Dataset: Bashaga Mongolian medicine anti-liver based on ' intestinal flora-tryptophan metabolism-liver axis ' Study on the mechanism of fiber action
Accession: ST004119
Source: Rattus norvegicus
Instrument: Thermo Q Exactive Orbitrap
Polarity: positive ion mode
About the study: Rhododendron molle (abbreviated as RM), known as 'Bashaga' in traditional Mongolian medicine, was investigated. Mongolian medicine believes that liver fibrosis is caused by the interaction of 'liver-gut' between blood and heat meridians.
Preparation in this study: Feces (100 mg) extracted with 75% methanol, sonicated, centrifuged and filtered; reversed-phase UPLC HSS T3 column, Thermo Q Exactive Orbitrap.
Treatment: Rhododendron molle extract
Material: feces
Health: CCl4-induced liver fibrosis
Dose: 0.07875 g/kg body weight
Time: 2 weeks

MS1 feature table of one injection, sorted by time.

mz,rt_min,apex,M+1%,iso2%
271.263,2.18,2.8e5,-,-
219.174,2.18,1.7e5,-,-
164.034,2.18,1.6e5,-,-
115.076,2.18,1.4e5,-,-
177.980,2.22,3.8e5,-,-
247.985,2.26,3.6e5,-,-
130.050,2.26,2.8e5,-,-
217.975,2.26,2.5e5,-,-
148.061,2.29,6.2e5,-,-
106.050,2.29,4.4e5,-,-
157.990,2.29,3.1e5,-,-
199.016,2.29,2.4e5,-,-
219.098,2.29,1.7e5,-,-
171.969,2.29,1.5e5,-,-
125.986,2.33,9.6e5,-,-
125.961,2.33,3.2e5,-,-
208.118,2.33,2.7e5,-,-
172.108,2.33,2.5e5,-,-
106.992,2.33,2.3e5,-,-
251.021,2.33,2.0e5,-,-
118.943,2.36,1.4e6,-,-
162.969,2.36,6.1e5,-,-
135.946,2.36,5.3e5,-,-
224.139,2.36,4.9e5,-,-
218.011,2.36,4.1e5,-,-
174.076,2.36,3.2e5,-,-
166.050,2.36,2.0e5,-,-
177.956,2.36,1.8e5,-,-
125.003,2.36,1.6e5,-,-
162.076,2.40,4.1e5,-,-
110.009,2.44,5.4e5,-,-
115.051,2.47,2.2e6,-,-
146.118,2.47,2.0e6,-,-
217.155,2.47,1.9e6,-,-
290.135,2.47,1.8e6,14,-
137.059,2.47,1.5e6,-,-
189.123,2.47,1.5e6,-,-
217.130,2.47,1.3e6,-,-
123.056,2.47,1.2e6,-,-
220.118,2.47,1.1e6,-,-
146.092,2.47,9.9e5,-,-
154.086,2.47,9.8e5,-,-
133.061,2.47,9.7e5,-,-
112.051,2.47,7.4e5,-,-
146.154,2.47,7.4e5,-,-
219.134,2.47,7.0e5,-,-
144.102,2.47,6.6e5,-,-
258.108,2.47,6.3e5,-,-
232.986,2.47,5.8e5,-,-
288.144,2.47,5.2e5,-,-
230.113,2.47,5.0e5,-,-
159.113,2.47,5.0e5,-,-
206.103,2.47,4.6e5,-,-
201.123,2.47,4.5e5,-,-
115.964,2.47,4.1e5,-,-
173.092,2.47,4.0e5,-,-
199.119,2.47,3.6e5,-,-
162.112,2.47,3.5e5,-,-
308.127,2.47,3.5e5,-,-
204.044,2.47,3.4e5,-,-
266.160,2.47,3.3e5,-,-
218.139,2.47,3.2e5,-,-
239.139,2.47,3.1e5,-,-
276.155,2.47,3.0e5,-,-
119.036,2.47,2.8e5,-,-
180.077,2.47,2.7e5,-,-
233.113,2.47,2.5e5,-,-
210.076,2.47,2.5e5,-,-
169.990,2.47,2.5e5,-,-
157.097,2.47,2.5e5,-,-
209.056,2.47,2.5e5,-,-
203.103,2.47,2.4e5,-,-
203.114,2.47,2.4e5,-,-
314.069,2.47,2.2e5,-,-
437.213,2.47,2.1e5,-,-
126.092,2.47,2.1e5,-,-
176.092,2.47,2.0e5,-,-
148.097,2.47,1.9e5,-,-
246.145,2.47,1.9e5,-,-
244.093,2.47,1.9e5,-,-
202.107,2.47,1.8e5,-,-
273.144,2.47,1.7e5,-,-
248.149,2.47,1.7e5,-,-
216.207,2.47,1.6e5,-,-
204.077,2.47,1.6e5,-,-
185.092,2.47,1.5e5,-,-
204.991,2.47,1.5e5,-,-
247.129,2.47,1.5e5,-,-
238.155,2.51,1.8e6,15,-
202.975,2.51,1.5e6,-,-
245.150,2.51,1.4e6,-,-
246.134,2.51,9.4e5,-,-
264.144,2.51,8.3e5,-,-
204.123,2.51,6.0e5,-,-
128.071,2.51,4.5e5,-,-
158.118,2.51,4.4e5,-,-
222.087,2.51,4.2e5,-,-
353.207,2.51,3.8e5,-,-
170.081,2.51,3.5e5,-,-
119.951,2.51,3.3e5,-,-
